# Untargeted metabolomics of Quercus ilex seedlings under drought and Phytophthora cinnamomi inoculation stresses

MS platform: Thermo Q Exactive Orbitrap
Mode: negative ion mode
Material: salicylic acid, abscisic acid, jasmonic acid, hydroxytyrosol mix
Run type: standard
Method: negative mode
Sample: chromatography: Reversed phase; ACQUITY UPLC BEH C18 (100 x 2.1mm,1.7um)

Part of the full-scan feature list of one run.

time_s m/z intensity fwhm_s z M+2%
590 256.9304 8.5e4 12 - -
590 104.9289 8.3e4 7 - -
591 215.9213 2.2e5 37 - -
591 271.2275 2.1e5 6 - -
591 444.8918 1.1e5 33 - -
591 275.9544 9.8e4 13 - -
591 119.0346 7.9e4 6 - -
592 131.9473 1.4e5 15 - -
592 536.8835 7.5e4 8 - -
593 99.9256 7.4e5 4 - -
593 131.0348 1.1e5 7 - -
593 470.8705 9.2e4 20 - -
593 150.9475 9.1e4 12 - -
593 180.8618 8.6e4 14 - -
593 246.9598 8.3e4 18 - -
594 112.9462 3.3e5 14 - -
594 113.5579 1.8e5 16 - -
594 234.9113 1.5e5 74 - -
594 230.9342 1.3e5 80 - -
594 246.8941 1.1e5 22 - -
594 594.8120 1.0e5 21 - -
594 666.8402 7.8e4 5 - -
594 199.9313 1.2e5 50 - -
594 127.0147 1.2e5 20 - -
594 396.8778 8.5e4 7 - -
595 447.1429 4.7e5 14 1 -
595 662.8498 1.2e5 6 - -
595 112.4279 1.0e5 28 - -
595 882.7772 9.6e4 10 - -
595 132.9596 8.4e4 11 - -
595 499.1141 7.8e4 10 - -
596 314.1673 1.4e5 6 - -
596 250.8937 1.2e5 4 - -
596 224.8030 9.3e4 25 - -
597 241.0718 7.2e5 33 2 -
597 469.1094 3.8e5 3 - -
597 295.2271 1.8e5 3 - -
597 146.9657 8.5e4 15 - -
598 401.1219 7.7e5 3 - -
598 431.1271 1.3e5 12 - -
598 79.9571 1.1e5 3 - -
598 240.9335 9.4e4 20 - -
598 172.9291 7.7e4 7 - -
598 112.4204 8.9e5 11 - -
598 400.9088 1.0e5 6 - -
598 151.0397 1.0e5 7 - -
599 342.8722 2.6e5 143 - -
599 154.9046 9.7e4 17 - -
600 365.1397 6.1e5 6 - -
600 96.9727 1.7e5 24 - -
600 163.0034 1.0e5 13 - -
600 187.0973 9.3e4 6 - -
600 314.8818 8.5e4 6 - -
601 515.1299 2.5e5 13 - -
601 115.9959 1.1e5 34 - -
602 113.5559 1.0e6 5 - -
602 112.4190 1.0e6 4 - -
602 91.4597 1.8e5 3 - -
602 230.9343 1.0e5 5 - -
602 651.8707 9.9e4 17 - -
602 340.8627 9.4e4 14 - -
602 163.0609 7.6e4 15 - -
602 492.3535 5.4e5 3 - -
602 278.8984 1.2e5 12 - -
602 583.1177 1.2e5 11 - -
602 458.8370 1.1e5 20 - -
602 264.9242 1.0e5 37 - -
602 134.8750 1.0e5 8 - -
602 210.9161 1.0e5 4 - -
602 146.9007 8.4e4 17 - -
602 139.0035 7.9e4 8 - -
603 112.9589 1.7e5 12 - -
603 132.9481 1.3e5 28 - -
603 279.1630 1.2e5 6 - -
603 820.8067 1.2e5 14 - -
603 236.9080 1.0e5 19 - -
603 628.8727 9.0e4 6 - -
604 450.3583 5.2e5 2 1 -
604 593.1598 1.4e5 4 - -
604 190.8906 1.2e5 14 - -
604 248.9773 1.1e5 16 - -
604 100.9379 9.8e4 8 - -
604 470.8826 9.0e4 8 - -
604 80.9747 8.4e4 6 - -
605 248.9731 3.0e5 12 - -
605 114.9493 1.7e5 6 - -
605 354.8511 1.6e5 21 - -
605 174.9637 1.4e5 24 - -
605 646.8547 1.3e5 34 - -
605 382.9105 1.0e5 5 - -
605 233.9304 1.0e5 33 - -
605 442.8423 9.9e4 15 - -
605 111.9750 9.0e4 21 - -
606 613.2799 1.0e6 3 1 -
606 99.9256 9.8e5 15 - -
606 419.3009 6.8e5 5 - -
606 324.1714 1.1e5 19 - -
606 234.0638 1.0e5 6 - -
606 468.8961 9.7e4 14 - -
606 370.8859 9.6e4 24 - -
